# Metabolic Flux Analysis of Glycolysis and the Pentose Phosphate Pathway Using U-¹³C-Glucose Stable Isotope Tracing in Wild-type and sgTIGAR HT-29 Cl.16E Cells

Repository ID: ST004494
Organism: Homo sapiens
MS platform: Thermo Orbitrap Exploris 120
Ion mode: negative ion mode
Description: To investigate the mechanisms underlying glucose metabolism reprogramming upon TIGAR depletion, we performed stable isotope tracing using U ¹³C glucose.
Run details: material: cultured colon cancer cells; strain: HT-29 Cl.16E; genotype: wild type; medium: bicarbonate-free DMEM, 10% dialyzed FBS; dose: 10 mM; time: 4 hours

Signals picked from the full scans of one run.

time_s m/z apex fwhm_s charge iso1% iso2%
144 387.0261 2.2e5 4 1 13 -
145 216.9900 6.4e5 1 - - -
146 189.9710 3.3e5 1 - - -
146 181.0506 2.0e5 3 1 12 -
146 168.9893 3.1e5 2 - - -
146 235.9975 2.0e5 6 - - -
146 318.0006 2.3e5 5 - - -
147 214.0155 1.2e6 2 1 9 -
147 166.0179 5.3e5 2 - - -
147 134.8947 2.4e5 3 - - -
147 134.0083 2.3e5 2 - - -
147 168.9893 3.5e5 2 - - -
147 274.0242 2.2e5 5 1 13 15
148 214.0155 1.3e6 2 - - -
148 189.9711 4.4e5 6 1 5 -
148 85.0043 3.5e5 2 - - -
148 390.9991 2.1e5 4 - - -
148 451.0203 2.0e5 4 - - -
148 117.9581 2.3e5 5 - - -
149 212.0904 7.9e5 1 - - -
149 166.0179 6.4e5 3 - - -
149 168.0246 4.1e5 3 - - -
149 524.0190 1.8e5 4 1 15 -
149 133.0158 3.6e5 6 - - -
150 134.0083 3.9e5 4 - - -
150 367.0920 2.0e5 3 - - -
150 285.0892 2.0e6 3 1 13 6
151 209.1547 5.4e5 3 1 18 -
151 312.0385 2.0e5 2 - - -
151 449.0951 1.8e5 4 1 20 -
151 157.0367 6.5e5 3 - - -
151 112.0517 4.4e5 2 - - -
151 365.1669 3.7e5 3 1 22 -
151 310.1133 1.9e5 3 - - -
151 520.1669 1.9e5 5 - - -
151 215.0649 7.4e5 5 1 8 -
152 141.0171 1.7e6 2 - - -
152 116.9286 5.1e5 10 - - -
152 288.0765 3.0e5 4 - - -
152 447.1701 2.8e5 4 1 20 -
152 253.1445 2.7e5 6 1 19 -
152 293.1756 1.9e5 5 1 22 -
152 202.0788 7.5e5 6 - - -
152 111.0200 4.8e5 4 - - -
152 272.0990 3.5e5 5 1 10 -
152 358.0842 4.1e5 4 1 18 -
152 188.0460 3.8e5 4 - - -
152 168.9893 3.6e5 7 - - -
152 155.0099 2.1e5 3 - - -
152 356.1591 7.2e5 3 1 22 -
152 209.1547 5.0e5 4 - - -
153 438.1625 2.4e5 3 - - -
153 376.0965 1.9e5 8 - - -
153 288.0602 6.1e5 4 1 12 -
153 159.0928 3.9e5 3 1 12 -
153 116.0506 3.9e5 4 - - -
153 285.0854 8.1e5 4 1 19 -
153 429.1543 3.5e5 3 1 30 -
154 225.0645 6.8e5 4 1 11 -
154 158.9391 1.9e5 27 - - -
154 307.0676 4.5e5 4 1 16 -
154 261.0412 3.6e5 4 - - -
154 85.0043 3.5e5 6 - - -
154 389.0705 2.0e5 3 - - -
155 143.0462 3.3e5 1 - - -
155 145.0529 2.3e5 1 - - -
156 116.9286 4.3e5 6 - - -
156 145.0529 6.0e5 1 - - -
156 115.0513 2.3e5 1 - - -
156 454.1112 2.1e5 5 1 18 14
156 85.0043 5.4e5 4 - - -
158 164.0717 4.5e5 3 - - -
158 274.0714 1.2e6 4 1 16 36
158 125.0357 4.7e5 2 1 9 29
158 119.9470 3.0e5 4 - - -
158 112.9856 2.3e5 8 - - -
159 238.0947 1.9e6 4 1 16 7
159 301.0903 1.5e6 4 1 16 -
159 117.0580 2.2e5 2 - - -
159 101.0356 2.2e5 4 - - -
159 84.0091 1.9e5 3 - - -
159 315.0810 1.8e5 4 - - -
159 115.0513 7.3e5 4 - - -
159 366.0976 5.5e5 2 1 16 -
159 305.0231 4.5e5 10 1 12 -
159 143.9915 4.1e5 11 - - -
159 235.9737 3.8e5 58 - - -
159 387.0261 3.1e5 9 - - -
159 87.0564 2.8e5 4 - - -
159 116.9725 2.4e5 8 - - -
159 147.0676 1.8e5 2 - - -
159 125.0357 5.4e5 2 - - -
159 289.1306 5.6e5 2 1 16 -
160 217.1095 1.1e6 5 1 12 -
160 282.1111 4.1e5 5 1 9 -
160 112.0517 3.7e5 2 - - -
160 153.0670 3.4e5 3 1 10 -
160 223.0200 3.1e5 10 1 10 -
160 201.0255 1.4e6 29 1 15 4
160 168.9894 3.3e5 8 - - -
